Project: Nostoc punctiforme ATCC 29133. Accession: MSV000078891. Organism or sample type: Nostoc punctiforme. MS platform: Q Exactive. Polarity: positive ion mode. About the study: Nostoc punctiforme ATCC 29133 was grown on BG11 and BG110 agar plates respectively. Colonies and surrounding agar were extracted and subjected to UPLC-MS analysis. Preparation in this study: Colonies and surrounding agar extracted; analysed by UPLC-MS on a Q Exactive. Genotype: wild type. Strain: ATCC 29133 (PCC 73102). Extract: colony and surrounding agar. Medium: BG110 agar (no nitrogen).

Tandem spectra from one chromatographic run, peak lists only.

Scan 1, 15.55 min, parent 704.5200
abundant [>25%] at m/z 57.071 67.055 69.071 71.086 81.070 83.086 85.102 95.086 97.101 109.101.

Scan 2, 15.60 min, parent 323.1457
abundant [>25%] at m/z 251.125 323.146.
low abundance [<5%] at m/z 55.019 80.098 113.060 148.147 252.128 294.209.

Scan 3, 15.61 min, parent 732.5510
abundant [>25%] at m/z 57.071 67.055 69.071 71.086 81.070 83.086 95.086 97.102 109.101 184.073.

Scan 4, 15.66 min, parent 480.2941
abundant [>25%] at m/z 170.117.
less abundant [5-25%] at m/z 107.086 125.096 135.080 142.122 153.091 171.120 191.106 219.101 247.169.

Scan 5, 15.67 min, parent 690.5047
abundant [>25%] at m/z 57.071 67.055 69.070 71.086 81.070 83.086 85.102 95.086 97.101 109.101.

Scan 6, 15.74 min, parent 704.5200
abundant [>25%] at m/z 57.071 67.055 69.070 71.086 81.070 83.086 85.102 95.086 97.102 109.101.

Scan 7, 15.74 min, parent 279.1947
abundant [>25%] at m/z 111.044 149.023.
less abundant [5-25%] at m/z 69.071 81.070 95.086 107.086 109.101 121.101 123.117 125.060.

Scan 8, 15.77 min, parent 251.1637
abundant [>25%] at m/z 57.071 195.101 251.164.
less abundant [5-25%] at m/z 81.070 95.086 109.101 135.117 139.039 191.179 196.105.

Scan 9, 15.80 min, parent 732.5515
abundant [>25%] at m/z 57.071 67.055 69.071 71.086 81.070 83.086 95.086 97.102 109.101 184.073.

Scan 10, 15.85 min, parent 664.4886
abundant [>25%] at m/z 57.071 67.055 69.070 71.086 81.070 83.086 85.102 95.086 97.101 109.101.

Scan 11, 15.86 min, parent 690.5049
abundant [>25%] at m/z 57.071 67.055 69.070 71.086 81.070 83.086 85.102 95.086 97.101 109.101.

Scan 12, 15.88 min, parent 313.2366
abundant [>25%] at m/z 57.071 81.070 83.086 95.086 109.101 123.117.
less abundant [5-25%] at m/z 69.070 71.086 107.086 121.101.

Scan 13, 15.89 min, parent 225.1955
abundant [>25%] at m/z 124.087 125.071 207.185 225.196.
less abundant [5-25%] at m/z 57.071 59.061 109.101 149.132 155.974 208.189.

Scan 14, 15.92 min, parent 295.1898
abundant [>25%] at m/z 57.071 85.029 101.024 139.111 175.111 193.122 221.117.
less abundant [5-25%] at m/z 83.086 133.101 256.263.

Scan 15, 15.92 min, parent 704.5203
abundant [>25%] at m/z 57.071 67.055 69.070 71.086 81.070 83.086 85.102 95.086 97.101 109.101.

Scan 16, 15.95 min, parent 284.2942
abundant [>25%] at m/z 95.086 284.294.
less abundant [5-25%] at m/z 57.071 69.070 71.086 81.070 83.086 88.076 109.101 123.117.

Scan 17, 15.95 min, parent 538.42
abundant [>25%] at m/z 184.073 229.046 264.268 406.124 538.423.
less abundant [5-25%] at m/z 125.000 201.051 275.138 407.127 408.122.

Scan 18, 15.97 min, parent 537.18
abundant [>25%] at m/z 184.073 229.046 264.268 406.124.
less abundant [5-25%] at m/z 125.000 201.051 275.138 285.008 299.061 407.127.

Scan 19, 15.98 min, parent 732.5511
abundant [>25%] at m/z 57.071 67.055 69.070 71.086 81.070 83.086 95.086 97.101 109.101 184.073.

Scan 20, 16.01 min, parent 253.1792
abundant [>25%] at m/z 57.071 197.117.
less abundant [5-25%] at m/z 69.070 81.070 83.086 95.050 95.086 97.101 179.106 198.120.

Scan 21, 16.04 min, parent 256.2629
abundant [>25%] at m/z 57.071 69.070 83.086 89.060 95.086 97.102 109.101 256.263.
less abundant [5-25%] at m/z 121.101 207.117.

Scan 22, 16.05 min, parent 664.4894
abundant [>25%] at m/z 57.071 67.055 69.070 71.086 81.070 83.086 85.102 95.086 97.101 109.101.

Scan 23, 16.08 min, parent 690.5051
abundant [>25%] at m/z 57.071 67.055 69.070 71.086 81.070 83.086 85.102 95.086 97.101 109.101.

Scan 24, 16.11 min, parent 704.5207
abundant [>25%] at m/z 57.071 67.055 69.070 71.086 81.070 83.086 85.102 95.086 97.102 109.101.

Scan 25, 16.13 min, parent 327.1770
abundant [>25%] at m/z 98.984 253.140 327.177.
less abundant [5-25%] at m/z 284.294.
low abundance [<5%] at m/z 57.071 81.070 95.086 174.992 254.143 285.297.

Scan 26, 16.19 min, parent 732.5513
abundant [>25%] at m/z 57.071 67.055 69.070 71.086 81.070 83.086 95.086 97.101 109.101 184.073.

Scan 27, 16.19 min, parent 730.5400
abundant [>25%] at m/z 184.073 589.518 590.521 591.533.
less abundant [5-25%] at m/z 151.148 163.148 247.241 265.252 294.278 339.289.

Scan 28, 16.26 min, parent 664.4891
abundant [>25%] at m/z 57.071 67.055 69.071 71.086 81.070 83.086 85.102 95.086 97.101 109.101.

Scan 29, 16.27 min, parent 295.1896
abundant [>25%] at m/z 109.101 123.080 137.060 255.135.
less abundant [5-25%] at m/z 57.071 81.070 95.086 111.044 121.101 165.091.

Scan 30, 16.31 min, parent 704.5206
abundant [>25%] at m/z 57.071 67.055 69.070 71.086 81.070 83.086 85.102 95.086 97.101 109.101.
